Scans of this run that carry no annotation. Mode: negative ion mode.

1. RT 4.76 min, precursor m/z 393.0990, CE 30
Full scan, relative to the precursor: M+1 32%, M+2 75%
393.1083 100

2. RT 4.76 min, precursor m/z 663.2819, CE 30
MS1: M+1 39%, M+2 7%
663.2809 100
619.2443 6
504.1742 3
418.1474 2
661.1698 1
460.1737 1
504.2000 1

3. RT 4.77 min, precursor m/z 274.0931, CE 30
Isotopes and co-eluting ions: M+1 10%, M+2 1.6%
183.0605 100
165.0414 47
98.0234 37
140.0684 22

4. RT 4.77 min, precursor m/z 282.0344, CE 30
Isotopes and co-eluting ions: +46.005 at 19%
76.9678 100
161.9985 97
146.0746 92

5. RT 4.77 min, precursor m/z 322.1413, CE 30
142.0120 100
175.0031 34
114.0623 33
179.0454 20
141.0067 18
98.0241 10
82.0276 9

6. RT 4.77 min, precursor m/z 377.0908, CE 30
257.0517 100
59.0147 60

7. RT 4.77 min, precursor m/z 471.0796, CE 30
243.1593 100
153.0686 48

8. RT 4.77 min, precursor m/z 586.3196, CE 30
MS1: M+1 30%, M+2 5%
586.3197 100
542.2920 87

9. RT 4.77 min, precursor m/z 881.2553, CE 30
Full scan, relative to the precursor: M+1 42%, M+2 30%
881.2496 100
610.1741 51
819.2294 8
610.1435 4
580.2112 2

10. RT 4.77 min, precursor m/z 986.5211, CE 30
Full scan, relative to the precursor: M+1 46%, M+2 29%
986.5288 100
983.3405 9

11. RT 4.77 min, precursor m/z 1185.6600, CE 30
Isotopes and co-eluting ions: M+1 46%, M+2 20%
1185.6766 100
1185.6400 63
1185.7489 2

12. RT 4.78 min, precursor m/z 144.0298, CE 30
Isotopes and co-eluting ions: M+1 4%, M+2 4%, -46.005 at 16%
42.0000 100

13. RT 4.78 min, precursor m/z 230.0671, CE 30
108.0471 100
84.0481 73
98.0615 71
43.0193 21

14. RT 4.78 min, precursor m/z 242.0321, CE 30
61.9890 100

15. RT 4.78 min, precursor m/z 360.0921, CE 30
201.0222 100
217.0035 60
301.1402 58
202.0273 47
59.0162 40
60.0211 35
173.0115 29
270.0571 24

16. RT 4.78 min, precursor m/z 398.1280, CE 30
335.1420 100
158.0560 96
59.0175 59
86.0215 51
229.0016 50
141.0127 26
61.9878 17
71.0098 9

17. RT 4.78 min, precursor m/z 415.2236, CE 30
371.1856 100
217.0025 61
332.9850 38
171.0773 20
59.0158 16

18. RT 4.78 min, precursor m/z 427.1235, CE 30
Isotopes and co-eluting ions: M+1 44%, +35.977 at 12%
277.0721 100
337.0952 34
126.0189 26
268.0878 23
139.0614 22
113.0213 15
247.0714 15
59.0115 14
169.0722 12

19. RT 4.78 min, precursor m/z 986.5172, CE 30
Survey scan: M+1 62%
986.5298 100
986.4957 76

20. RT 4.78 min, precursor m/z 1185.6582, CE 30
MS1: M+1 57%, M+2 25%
1185.6742 100
931.4394 4

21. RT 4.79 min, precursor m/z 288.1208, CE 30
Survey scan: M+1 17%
172.1036 100

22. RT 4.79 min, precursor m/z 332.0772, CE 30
158.0454 100
155.0457 37
211.9644 14

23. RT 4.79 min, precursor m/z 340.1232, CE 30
128.0318 100
158.0470 54
248.9801 49
170.9605 30
143.0678 24
158.9615 22
159.0526 14
43.0207 11
71.0151 10
59.0142 4

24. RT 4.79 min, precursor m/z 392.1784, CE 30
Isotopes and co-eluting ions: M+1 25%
357.1454 100
313.1457 55

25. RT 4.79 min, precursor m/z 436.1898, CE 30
319.0738 100
156.9922 94
61.9900 29
234.1267 29

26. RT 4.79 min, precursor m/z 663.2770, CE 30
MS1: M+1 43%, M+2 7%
663.2815 100
619.2499 8
504.1862 7
460.1578 4
334.1197 2
486.1732 2
661.1688 1
530.1908 1
460.1938 1
661.2031 1

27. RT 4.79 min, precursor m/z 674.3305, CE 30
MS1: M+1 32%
674.3276 100
630.3110 32

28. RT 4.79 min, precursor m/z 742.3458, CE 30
742.3458 100
84.0474 27
83.8789 27
83.0655 18
82.9019 18
81.8765 18
80.9453 13
82.0837 9

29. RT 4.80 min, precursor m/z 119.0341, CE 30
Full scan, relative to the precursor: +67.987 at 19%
59.0152 100

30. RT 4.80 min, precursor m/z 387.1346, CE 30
343.1353 100

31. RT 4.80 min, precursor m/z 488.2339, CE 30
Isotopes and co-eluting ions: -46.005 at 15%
414.1978 100
444.2018 42
488.2366 32
458.2270 20
172.0704 12
229.1109 9
327.1678 7
458.2141 7
444.2422 6
426.2007 6

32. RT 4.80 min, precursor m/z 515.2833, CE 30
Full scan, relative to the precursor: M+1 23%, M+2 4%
471.2554 100
383.1848 7
454.2223 4
366.1532 3

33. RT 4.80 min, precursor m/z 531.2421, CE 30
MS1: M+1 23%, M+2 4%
531.2407 100
487.2164 62
372.1877 30
469.2024 8
443.2106 2

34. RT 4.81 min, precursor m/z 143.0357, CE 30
59.0158 100

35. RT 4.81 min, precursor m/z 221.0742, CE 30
61.9886 100
59.0145 34
90.9703 7

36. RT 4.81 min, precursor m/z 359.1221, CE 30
217.0028 100
59.0139 39
201.0240 37
119.0350 21
157.0422 16
89.0255 14
113.0299 5

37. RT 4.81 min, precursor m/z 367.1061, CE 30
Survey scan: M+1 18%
367.1080 100
307.0828 32
247.0644 32
187.0402 18
157.0308 16
113.0230 9
145.0309 8
277.0714 8
217.0516 4
169.0278 4

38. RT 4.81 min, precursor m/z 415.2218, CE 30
171.0795 100
174.9976 35
371.1974 31
367.1262 31
169.0903 28
59.0142 23
61.9894 13
114.9822 11
367.1074 10
314.9659 9

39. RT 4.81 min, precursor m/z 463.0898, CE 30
367.1053 100
283.0283 60
265.0208 20
223.0114 15
138.9811 10
374.0011 10
205.0476 9
189.0999 9
265.0016 8
125.0268 6

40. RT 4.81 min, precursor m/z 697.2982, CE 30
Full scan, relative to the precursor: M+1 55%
697.2956 100
665.2780 39
647.2493 5

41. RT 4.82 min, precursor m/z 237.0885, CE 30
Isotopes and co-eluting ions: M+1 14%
158.9596 100
224.0447 32
227.0659 16
223.0408 16
225.2773 12
225.0246 12
73.0407 10
226.1069 8
225.2636 8
223.1351 8

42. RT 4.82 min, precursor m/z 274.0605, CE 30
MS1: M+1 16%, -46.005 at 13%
116.0707 100
140.9856 26
59.0147 23
156.9315 9

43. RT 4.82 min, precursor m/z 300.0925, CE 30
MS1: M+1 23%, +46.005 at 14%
59.0130 100
140.0287 77
71.0122 66
59.0174 20
141.0184 15

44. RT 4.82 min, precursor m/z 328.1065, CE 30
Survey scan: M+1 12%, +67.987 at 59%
148.0413 100
46.9967 30
148.0083 19
130.0196 9

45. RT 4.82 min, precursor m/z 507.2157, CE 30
463.2006 100
463.1832 36

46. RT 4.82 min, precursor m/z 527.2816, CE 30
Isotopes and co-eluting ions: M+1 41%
483.2575 100
527.2770 54
497.2773 45

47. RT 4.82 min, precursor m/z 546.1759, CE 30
366.0963 100
366.1248 27

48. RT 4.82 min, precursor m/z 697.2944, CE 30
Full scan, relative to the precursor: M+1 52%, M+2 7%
665.2644 100
647.2566 9
379.0660 7
458.1684 5

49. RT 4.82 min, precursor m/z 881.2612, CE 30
881.2710 100
610.1714 31
864.2803 13
863.2558 12
805.2344 5
863.2262 4
610.2035 3
610.2278 3
602.0535 3
787.2258 2

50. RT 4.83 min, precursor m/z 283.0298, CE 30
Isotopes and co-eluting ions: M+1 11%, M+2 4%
59.0154 100
103.0018 57
61.9876 56
186.9853 51
162.9882 47
138.9861 44
124.0082 41
43.0001 39
162.9805 38
160.9981 38

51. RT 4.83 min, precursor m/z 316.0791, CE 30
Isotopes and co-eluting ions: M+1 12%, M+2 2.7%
61.9898 100

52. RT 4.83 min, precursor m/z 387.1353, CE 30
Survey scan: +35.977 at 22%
272.1133 100
238.0866 75
59.0139 56
61.9911 19

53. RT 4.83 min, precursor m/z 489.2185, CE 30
172.1118 100

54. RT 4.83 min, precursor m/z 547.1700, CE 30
367.0998 100
367.1425 10

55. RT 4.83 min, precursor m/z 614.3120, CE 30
570.3142 100
614.3199 42

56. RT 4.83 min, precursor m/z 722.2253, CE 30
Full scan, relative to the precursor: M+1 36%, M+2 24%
722.2263 100
594.2833 21
626.2394 13

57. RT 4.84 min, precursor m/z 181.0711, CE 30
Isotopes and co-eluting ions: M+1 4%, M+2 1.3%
71.0127 100

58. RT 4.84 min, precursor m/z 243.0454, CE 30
61.9890 100
116.9521 6

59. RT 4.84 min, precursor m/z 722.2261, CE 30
722.2199 100
644.2546 32
626.2443 27
612.2733 27
612.2976 27
704.2016 24
594.2681 9
704.2333 5

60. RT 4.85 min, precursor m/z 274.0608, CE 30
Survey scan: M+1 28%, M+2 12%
116.0712 100
61.9895 18
142.9649 14
141.0627 9

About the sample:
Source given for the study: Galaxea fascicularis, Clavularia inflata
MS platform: ABI Sciex 6600 TripleTOF
This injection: time: 72 h; method: HILIC, negative mode; treatment: heat stress (33 °C); material: whole coral holobiont; chromatography: HILIC; ACQUITY UPLC BEH Amide (100 x 2.1mm,1.7um)
Dataset: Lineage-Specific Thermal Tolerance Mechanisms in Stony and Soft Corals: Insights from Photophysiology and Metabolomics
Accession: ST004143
